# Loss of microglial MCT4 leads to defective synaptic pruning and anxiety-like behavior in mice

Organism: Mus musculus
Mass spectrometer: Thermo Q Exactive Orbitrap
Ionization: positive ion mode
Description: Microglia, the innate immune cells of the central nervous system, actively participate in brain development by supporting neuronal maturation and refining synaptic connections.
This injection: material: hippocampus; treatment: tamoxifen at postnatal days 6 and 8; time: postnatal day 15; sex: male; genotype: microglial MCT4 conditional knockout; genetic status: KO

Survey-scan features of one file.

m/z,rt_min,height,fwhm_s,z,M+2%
369.352,2.71,5.4e3,6,1,-
842.565,2.71,5.2e3,15,-,-
778.575,2.71,5.1e3,19,-,-
466.330,2.71,4.9e3,9,-,-
190.912,2.71,4.6e3,3,-,-
132.003,2.71,4.4e3,5,-,-
81.988,2.71,3.8e3,7,-,-
172.153,2.71,3.5e3,9,-,-
125.000,2.71,3.5e3,16,-,-
720.553,2.71,3.3e3,4,-,-
87.510,2.71,3.2e3,3,-,-
124.923,2.71,3.0e3,4,-,-
174.938,2.71,2.9e3,6,-,-
93.057,2.71,2.8e3,18,-,-
78.503,2.71,2.7e3,5,-,-
760.677,2.71,2.6e3,14,-,-
101.067,2.71,2.6e3,9,-,-
781.593,2.71,2.2e3,7,-,-
87.622,2.71,2.0e3,23,-,-
92.843,2.71,1.9e3,9,-,-
171.094,2.71,1.8e3,12,-,-
234.170,2.71,1.8e3,14,-,-
840.555,2.72,2.4e4,12,-,-
342.337,2.72,1.1e4,5,-,-
368.353,2.72,6.1e3,3,-,-
703.576,2.72,5.9e3,12,-,-
797.589,2.72,5.4e3,19,-,-
792.589,2.72,3.6e3,12,-,-
85.169,2.72,3.3e3,5,-,-
721.557,2.72,3.2e3,5,-,-
431.756,2.72,2.8e3,13,-,-
81.729,2.72,2.5e3,5,-,-
728.559,2.72,2.3e3,24,-,-
117.110,2.72,2.3e3,7,-,-
622.408,2.72,2.2e3,12,-,-
85.280,2.72,1.8e3,9,-,-
165.983,2.72,1.8e3,4,-,-
228.008,2.72,1.7e3,13,-,-
87.947,2.72,1.7e3,7,-,-
132.033,2.72,2.8e3,10,-,-
75.055,2.73,2.9e3,13,-,-
101.074,2.73,2.8e3,5,-,-
528.308,2.73,2.6e3,7,-,-
156.042,2.75,6.1e3,4,-,-
217.105,2.75,6.0e3,4,-,-
745.558,2.75,5.5e3,21,-,-
356.353,2.75,5.2e3,3,-,-
424.343,2.75,5.0e3,12,-,-
111.522,2.75,2.5e3,6,-,-
667.607,2.75,2.2e3,12,-,-
81.728,2.75,2.2e3,4,-,-
148.087,2.75,2.1e3,10,-,-
841.558,2.76,1.1e4,12,-,-
338.342,2.76,9.5e3,3,1,-
760.657,2.76,8.3e3,24,-,-
123.055,2.76,5.8e3,26,-,-
87.399,2.76,5.2e3,4,-,-
744.590,2.76,3.6e3,17,-,-
92.732,2.76,2.7e3,3,-,-
87.175,2.76,2.6e3,11,-,-
78.503,2.76,2.6e3,9,-,-
882.502,2.76,2.2e3,3,-,-
760.493,2.76,2.0e3,3,-,-
744.496,2.76,1.7e3,4,-,-
764.524,2.77,1.7e5,14,1,-
496.340,2.77,1.6e5,13,1,5
766.539,2.77,1.2e5,11,1,13
740.523,2.77,5.8e4,13,-,-
812.610,2.77,4.5e4,24,-,-
798.542,2.77,3.3e4,5,1,22
84.619,2.77,2.7e4,3,-,-
820.527,2.77,1.8e4,3,1,28
804.552,2.77,1.6e4,7,1,-
770.511,2.77,1.4e4,3,-,-
752.560,2.77,1.3e4,34,-,-
90.065,2.77,1.3e4,5,-,-
754.537,2.77,1.2e4,4,1,-
848.558,2.77,1.1e4,3,1,-
796.586,2.77,9.9e3,17,-,-
84.945,2.77,8.7e3,9,-,-
89.841,2.77,7.2e3,4,-,-
84.731,2.77,6.3e3,14,-,-
90.177,2.77,6.3e3,7,-,-
796.527,2.77,6.0e3,4,-,-
518.322,2.77,5.9e3,10,-,-
747.574,2.77,5.9e3,10,-,-
85.169,2.77,5.7e3,7,-,-
631.114,2.77,4.8e3,2,1,-
354.319,2.77,4.4e3,9,-,-
786.506,2.77,4.4e3,11,-,-
782.645,2.77,3.7e3,4,-,-
866.529,2.77,3.7e3,5,-,-
85.057,2.77,3.7e3,6,-,-
89.953,2.77,3.7e3,6,-,-
825.560,2.77,3.2e3,5,-,-
146.975,2.77,3.2e3,4,-,-
233.079,2.77,3.1e3,6,-,-
478.329,2.77,3.0e3,3,-,-
831.572,2.77,2.9e3,3,-,-
856.583,2.77,2.8e3,23,-,-
87.510,2.77,2.8e3,3,-,-
815.636,2.77,2.7e3,11,-,-
326.887,2.77,2.4e3,7,-,-
748.614,2.77,2.3e3,19,-,-
802.479,2.77,2.2e3,6,-,-
775.605,2.77,2.2e3,21,-,-
594.376,2.77,2.1e3,10,-,-
728.523,2.77,2.0e3,5,-,-
120.081,2.77,1.9e3,9,-,-
429.271,2.77,1.8e3,5,-,-
67.797,2.77,1.8e3,8,-,-
790.539,2.78,9.6e4,13,1,16
153.139,2.78,7.7e4,19,-,-
610.185,2.78,3.4e4,11,1,38
838.632,2.78,1.4e4,22,-,-
742.530,2.78,7.6e3,11,-,-
145.980,2.78,7.2e3,3,-,-
846.542,2.78,5.9e3,3,1,-
87.836,2.78,4.9e3,7,-,-
359.241,2.78,4.5e3,6,-,-
534.296,2.78,4.3e3,6,-,-
794.606,2.78,4.2e3,10,-,-
754.571,2.78,2.7e3,28,-,-
82.279,2.78,2.7e3,5,-,-
85.281,2.78,2.6e3,9,-,-
804.493,2.78,2.6e3,5,-,-
410.733,2.78,2.1e3,5,-,-
164.144,2.78,2.1e3,12,-,-
394.875,2.78,1.9e3,5,-,-
410.849,2.78,1.8e3,2,-,-
523.359,2.78,1.7e3,5,-,-
91.006,2.78,2.3e3,15,-,-
256.264,2.79,1.5e5,2,1,-
297.290,2.79,1.3e4,2,-,-
98.071,2.79,1.8e3,13,-,-
409.725,2.79,1.8e3,15,-,-
114.055,2.79,1.7e3,18,-,-
87.399,2.80,5.0e3,8,-,-
812.522,2.80,3.0e3,7,-,-
84.395,2.80,3.0e3,10,-,-
741.527,2.81,2.6e4,22,-,-
613.183,2.81,6.0e3,8,1,-
793.552,2.81,4.3e3,11,-,-
736.491,2.81,3.8e3,6,-,-
412.252,2.81,3.1e3,3,-,-
92.732,2.81,2.6e3,2,-,-
395.368,2.81,2.1e3,5,-,-
110.020,2.82,6.8e4,8,-,-
136.062,2.82,5.7e3,7,-,-
72.044,2.82,2.8e3,2,-,-
142.123,2.82,1.9e3,3,-,-
265.253,2.83,4.6e4,2,-,-
247.242,2.83,1.1e4,2,-,-
70.568,2.83,8.4e3,2,-,-
110.522,2.83,5.0e3,5,-,-
118.065,2.83,1.8e3,6,-,-
74.071,2.84,5.5e4,2,-,-
79.990,2.84,3.0e4,5,-,-
122.925,2.84,2.7e4,5,-,-
103.955,2.84,2.7e4,5,-,-
86.097,2.84,2.7e4,5,-,-
118.086,2.84,9.3e3,4,-,-
267.268,2.84,7.1e3,4,-,-
84.284,2.84,5.8e3,6,-,-
112.021,2.84,4.6e3,3,-,-
87.836,2.84,4.6e3,4,-,-
138.058,2.84,3.8e3,5,-,-
115.070,2.84,3.6e3,6,-,-
85.057,2.84,3.2e3,6,-,-
83.168,2.84,2.6e3,7,-,-
782.599,2.84,2.4e3,5,-,-
152.057,2.84,1.9e3,19,-,-
84.067,2.84,1.9e3,7,-,-
748.580,2.84,1.8e3,9,-,-
528.309,2.84,2.8e3,5,-,-
82.279,2.84,2.5e3,3,-,-
478.294,2.84,2.1e3,5,-,-
795.610,2.85,1.7e3,4,-,-
558.320,2.87,8.3e3,3,1,-
85.169,2.87,5.3e3,6,-,-
87.836,2.87,4.5e3,3,-,-
101.075,2.87,2.8e3,7,-,-
116.071,2.87,2.3e3,8,-,-
134.045,2.87,2.0e3,6,-,-
859.603,2.87,1.7e3,4,-,-
84.508,2.88,4.5e4,5,-,-
84.945,2.88,6.8e3,8,-,-
110.522,2.88,6.7e3,3,-,-
87.510,2.88,2.4e3,5,-,-
767.577,2.88,1.7e3,6,-,-
760.514,2.89,5.0e3,23,-,-
89.841,2.89,4.7e3,6,-,-
308.295,2.89,4.2e3,2,-,-
342.337,2.89,3.2e3,5,-,-
393.352,2.89,3.2e3,4,-,-
82.279,2.89,2.6e3,10,-,-
146.981,2.90,3.6e5,2,-,-
105.042,2.90,2.1e5,3,-,-
153.139,2.90,8.1e4,9,-,-
79.990,2.90,2.5e4,3,-,-
